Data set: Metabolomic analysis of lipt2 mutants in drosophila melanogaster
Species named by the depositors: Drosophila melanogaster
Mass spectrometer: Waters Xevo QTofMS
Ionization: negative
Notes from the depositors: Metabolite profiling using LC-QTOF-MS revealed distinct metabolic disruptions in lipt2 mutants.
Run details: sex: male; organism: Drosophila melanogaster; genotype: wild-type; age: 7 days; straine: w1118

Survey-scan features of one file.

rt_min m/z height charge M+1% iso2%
0.10 240.972 1.4e1 - - -
0.12 202.098 7.1e0 - - -
0.12 143.981 6.1e0 - - -
0.12 94.928 3.0e0 - - -
0.17 352.959 5.1e0 - - -
0.17 90.997 4.1e0 - - -
0.18 134.941 8.1e0 - - -
0.19 160.937 6.9e0 - - -
0.22 202.982 1.7e1 - - -
0.22 238.995 8.1e0 - - -
0.22 125.036 5.1e0 - - -
0.22 74.940 5.1e0 - - -
0.23 254.965 8.8e0 - - -
0.24 128.960 1.5e1 - - -
0.24 117.930 4.1e0 - - -
0.28 352.952 5.1e0 - - -
0.28 218.007 3.0e0 - - -
0.29 156.099 3.0e0 - - -
0.30 102.960 6.5e0 - - -
0.30 172.829 6.1e0 - - -
0.31 144.972 6.1e0 - - -
0.31 218.917 4.1e0 - - -
0.32 202.985 2.1e1 - - -
0.32 110.899 1.3e1 - - -
0.33 120.924 5.1e0 - - -
0.33 140.106 3.0e0 - - -
0.38 157.997 1.6e1 - - -
0.38 142.024 1.2e1 - - -
0.38 92.928 6.1e0 - - -
0.40 72.943 1.5e1 - - -
0.40 118.974 6.1e0 - - -
0.42 119.038 1.2e1 - - -
0.43 119.034 1.5e1 - - -
0.43 89.024 7.1e0 - - -
0.46 72.946 1.7e1 - - -
0.46 202.993 1.4e1 - - -
0.47 118.924 2.9e1 - - -
0.47 100.933 4.1e0 - - -
0.49 172.835 6.4e0 - - -
0.50 157.990 1.6e1 - - -
0.50 244.965 7.1e0 - - -
0.54 116.931 2.0e1 - - -
0.54 92.930 9.1e0 - - -
0.58 181.069 1.9e1 - - -
0.59 134.941 2.0e1 - - -
0.59 143.982 8.1e0 - - -
0.59 102.960 7.1e0 - - -
0.60 209.002 1.1e1 - - -
0.60 312.926 1.1e1 - - -
0.60 780.893 9.9e0 - - -
0.60 214.947 9.1e0 - - -
0.60 291.009 7.1e0 - - -
0.60 798.869 6.1e0 - - -
0.61 500.973 3.1e1 - - -
0.61 224.983 2.9e1 - - -
0.61 404.959 2.9e1 - - -
0.61 306.979 1.7e1 - - -
0.61 328.905 1.0e1 - - -
0.61 60.020 7.1e0 - - -
0.61 142.553 6.2e0 - - -
0.63 452.927 3.2e1 - - -
0.63 500.981 3.0e1 - - -
0.63 810.876 2.4e1 - - -
0.63 794.915 1.7e1 - - -
0.63 144.973 1.5e1 - - -
0.63 256.969 1.5e1 - - -
0.63 202.029 1.3e1 - - -
0.63 488.939 1.2e1 - - -
0.63 141.225 1.1e1 - - -
0.63 508.884 9.1e0 - - -
0.64 354.942 2.6e1 - - -
0.64 410.896 8.2e0 - - -
0.65 353.089 3.0e1 - - -
0.65 274.021 2.4e1 - - -
0.65 145.099 2.3e1 - - -
0.65 435.959 1.6e1 - - -
0.65 143.027 1.6e1 - - -
0.65 243.071 1.1e1 - - -
0.65 222.138 8.2e0 - - -
0.65 633.999 6.1e0 - - -
0.66 387.973 1.8e1 - - -
0.67 366.130 3.2e1 - - -
0.67 156.067 2.0e1 - - -
0.67 432.004 2.0e1 - - -
0.67 131.080 1.7e1 - - -
0.67 247.039 1.0e1 - - -
0.70 297.063 2.9e1 - - -
0.70 212.019 1.9e1 - - -
0.70 398.107 9.7e0 - - -
0.72 227.993 1.8e1 - - -
0.72 168.079 1.6e1 - - -
0.73 74.024 2.9e1 - - -
0.74 102.057 2.5e1 - - -
0.74 218.999 3.9e0 - - -
0.75 316.115 2.5e1 - - -
0.75 334.127 2.3e1 - - -
0.77 79.955 1.5e1 - - -
0.78 74.027 2.0e1 - - -
0.78 500.168 1.0e1 - - -
0.80 85.031 1.5e1 - - -
